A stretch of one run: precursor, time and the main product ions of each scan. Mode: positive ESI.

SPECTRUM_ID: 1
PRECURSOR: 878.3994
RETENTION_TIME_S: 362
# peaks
308.125;100
309.129;19
310.131;2
326.136;15
327.139;3
593.262;3
$$$$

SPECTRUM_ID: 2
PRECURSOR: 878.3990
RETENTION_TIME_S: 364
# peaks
308.125;100
309.128;20
310.133;3
326.136;13
593.261;2
$$$$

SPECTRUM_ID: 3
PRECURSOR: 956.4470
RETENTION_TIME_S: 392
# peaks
334.140;100
335.144;22
336.148;3
352.151;12
353.157;3
645.291;3
$$$$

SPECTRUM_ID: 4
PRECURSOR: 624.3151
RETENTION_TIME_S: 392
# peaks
227.069;7
312.159;14
313.161;2
477.990;3
540.004;9
558.016;4
622.029;100
$$$$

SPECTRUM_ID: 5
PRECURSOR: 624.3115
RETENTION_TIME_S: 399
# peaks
475.993;2
477.990;3
540.007;10
558.017;3
622.029;100
$$$$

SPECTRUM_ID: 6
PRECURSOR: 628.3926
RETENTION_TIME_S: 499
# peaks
133.086;5
264.270;4
282.276;4
283.262;46
284.268;11
625.038;6
625.386;5
625.884;5
628.390;100
$$$$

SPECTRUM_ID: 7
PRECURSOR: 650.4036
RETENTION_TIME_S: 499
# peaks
133.085;8
184.072;5
283.262;53
284.269;10
647.388;7
650.402;100
$$$$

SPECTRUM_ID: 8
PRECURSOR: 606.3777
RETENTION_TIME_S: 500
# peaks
133.085;7
283.261;47
284.262;10
603.863;4
606.376;100
$$$$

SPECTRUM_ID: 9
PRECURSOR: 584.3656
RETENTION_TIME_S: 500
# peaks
283.262;70
284.265;12
584.366;100
$$$$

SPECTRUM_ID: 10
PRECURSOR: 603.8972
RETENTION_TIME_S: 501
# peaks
133.085;21
283.261;100
284.266;19
449.230;7
$$$$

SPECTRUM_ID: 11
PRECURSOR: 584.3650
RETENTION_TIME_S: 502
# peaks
283.262;66
284.267;10
581.346;5
584.363;100
$$$$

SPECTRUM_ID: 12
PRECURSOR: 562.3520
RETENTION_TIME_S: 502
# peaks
133.091;10
283.263;71
284.264;10
310.306;5
559.344;6
559.847;8
562.351;100
$$$$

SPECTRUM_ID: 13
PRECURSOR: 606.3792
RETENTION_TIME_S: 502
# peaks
133.085;4
283.264;34
284.268;8
603.872;4
606.375;100
$$$$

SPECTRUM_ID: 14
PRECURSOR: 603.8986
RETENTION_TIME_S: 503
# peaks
133.087;11
283.263;100
284.263;20
$$$$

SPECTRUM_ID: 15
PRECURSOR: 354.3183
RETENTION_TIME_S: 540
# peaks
82.063;2
117.071;2
124.999;10
184.072;100
185.075;6
256.260;3
264.268;64
265.271;8
$$$$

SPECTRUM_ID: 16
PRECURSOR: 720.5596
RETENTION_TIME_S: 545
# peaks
146.982;3
184.072;100
185.074;6
335.257;3
337.270;2
542.491;18
666.481;15
720.553;2
$$$$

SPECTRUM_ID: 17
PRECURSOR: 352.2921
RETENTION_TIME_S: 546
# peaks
86.095;7
124.998;17
184.073;100
185.075;5
256.263;4
264.268;71
265.271;10
$$$$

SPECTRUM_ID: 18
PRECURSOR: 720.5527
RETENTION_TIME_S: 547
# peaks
146.980;5
184.072;100
185.075;6
337.272;6
542.491;21
543.494;2
577.522;3
666.485;21
667.478;3
717.614;2
$$$$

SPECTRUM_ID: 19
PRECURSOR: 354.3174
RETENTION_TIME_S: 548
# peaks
86.097;6
98.984;3
124.999;19
166.058;2
184.072;100
185.072;6
256.262;4
264.268;80
265.271;12
$$$$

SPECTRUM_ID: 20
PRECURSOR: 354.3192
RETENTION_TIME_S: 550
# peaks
86.096;9
124.999;14
184.072;100
185.075;7
256.263;2
264.267;65
265.271;13
$$$$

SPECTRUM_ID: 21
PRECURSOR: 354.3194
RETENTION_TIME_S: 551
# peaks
82.067;4
86.094;5
98.983;2
104.106;4
124.999;18
184.073;100
185.077;8
256.261;4
264.268;72
265.270;18
$$$$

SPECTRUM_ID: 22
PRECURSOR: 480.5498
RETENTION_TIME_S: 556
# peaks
478.533;4
480.550;100
$$$$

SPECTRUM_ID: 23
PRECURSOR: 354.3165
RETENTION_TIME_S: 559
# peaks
86.097;5
124.998;16
184.072;100
185.077;9
264.266;65
265.270;12
$$$$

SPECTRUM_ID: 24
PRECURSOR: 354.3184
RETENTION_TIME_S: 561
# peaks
86.095;7
96.079;4
124.999;14
184.072;100
185.075;6
256.264;5
264.222;5
264.267;69
265.268;9
$$$$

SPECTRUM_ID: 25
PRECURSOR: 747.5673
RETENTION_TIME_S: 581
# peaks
93.069;2
95.084;4
105.069;3
107.085;3
109.101;3
119.084;5
121.099;5
129.054;5
131.083;3
133.100;6
135.116;4
147.116;4
161.132;3
175.147;3
184.072;55
185.074;3
185.133;3
203.179;11
269.225;5
279.267;3
292.299;6
305.283;5
330.277;4
361.272;100
362.276;15
364.261;4
387.289;23
388.291;5
390.276;23
391.279;4
464.316;3
603.527;7
609.523;16
610.525;5
703.467;2
747.567;3
$$$$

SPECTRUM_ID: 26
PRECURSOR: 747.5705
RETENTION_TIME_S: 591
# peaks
95.085;2
119.085;3
133.100;4
147.115;3
161.132;2
184.072;100
185.075;6
203.178;6
269.224;3
292.300;3
305.283;4
330.277;3
361.272;55
362.276;10
364.261;2
387.289;13
388.293;3
390.274;14
603.525;5
609.524;9
610.527;3
744.551;2
747.568;3
$$$$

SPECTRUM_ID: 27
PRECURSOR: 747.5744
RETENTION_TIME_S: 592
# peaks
95.085;2
107.085;2
119.084;3
121.101;2
129.053;2
133.100;4
135.117;2
184.072;100
185.075;5
203.178;7
269.224;2
292.297;4
305.284;3
361.272;49
362.275;7
387.289;11
388.290;2
390.276;10
603.529;5
609.524;7
610.530;2
744.555;3
747.575;3
$$$$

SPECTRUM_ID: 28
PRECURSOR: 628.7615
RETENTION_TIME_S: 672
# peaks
467.313;9
628.759;100
$$$$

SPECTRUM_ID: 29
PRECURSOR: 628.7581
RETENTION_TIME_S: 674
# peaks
628.077;14
628.408;15
628.756;73
629.093;100
$$$$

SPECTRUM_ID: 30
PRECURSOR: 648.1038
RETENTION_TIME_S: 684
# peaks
117.090;5
447.292;6
645.545;11
646.552;7
648.101;100
$$$$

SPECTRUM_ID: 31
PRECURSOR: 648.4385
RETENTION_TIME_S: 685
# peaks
496.326;5
645.550;9
646.545;7
648.439;100
$$$$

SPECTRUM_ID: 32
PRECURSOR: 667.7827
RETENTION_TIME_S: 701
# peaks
87.044;5
496.332;4
651.431;4
667.785;100
$$$$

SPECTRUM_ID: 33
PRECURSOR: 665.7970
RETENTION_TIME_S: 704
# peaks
438.279;71
475.289;72
651.434;100
$$$$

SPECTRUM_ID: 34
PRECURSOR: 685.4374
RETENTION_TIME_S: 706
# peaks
496.270;1
685.436;100
$$$$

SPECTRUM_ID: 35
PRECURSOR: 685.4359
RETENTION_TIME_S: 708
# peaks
553.335;1
685.435;100
$$$$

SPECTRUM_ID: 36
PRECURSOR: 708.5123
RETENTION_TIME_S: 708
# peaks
439.203;7
440.202;5
495.264;62
496.266;22
497.268;5
551.327;94
552.329;35
553.341;6
554.341;2
607.276;2
607.390;100
608.395;50
609.388;6
644.593;5
663.454;93
664.457;38
665.465;10
705.478;3
705.800;4
708.514;4
$$$$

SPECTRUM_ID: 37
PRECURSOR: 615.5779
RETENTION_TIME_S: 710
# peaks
615.579;100
$$$$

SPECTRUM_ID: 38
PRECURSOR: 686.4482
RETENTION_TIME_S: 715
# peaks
409.267;3
475.289;3
481.811;3
670.769;3
683.450;5
684.457;4
686.449;100
$$$$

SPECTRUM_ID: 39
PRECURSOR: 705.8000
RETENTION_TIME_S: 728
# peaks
417.244;6
607.409;8
705.802;100
$$$$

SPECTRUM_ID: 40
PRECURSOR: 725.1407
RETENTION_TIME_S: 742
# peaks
394.245;5
661.537;11
662.534;5
685.435;14
686.448;7
705.792;5
709.458;4
710.155;4
725.147;100
$$$$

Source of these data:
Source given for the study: food metagenome
MS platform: maXis
Study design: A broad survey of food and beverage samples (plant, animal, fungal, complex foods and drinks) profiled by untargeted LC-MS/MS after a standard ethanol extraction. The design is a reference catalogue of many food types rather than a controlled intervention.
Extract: ethanol-water (19:1)
Material: Chicken_NS_as_to_part_and_cooking_method_NS_as_to_skin_eaten
Method: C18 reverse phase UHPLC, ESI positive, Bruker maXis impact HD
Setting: solid material, frozen
Study: GFOP - Food - Beverage - Data set 1
Keywords: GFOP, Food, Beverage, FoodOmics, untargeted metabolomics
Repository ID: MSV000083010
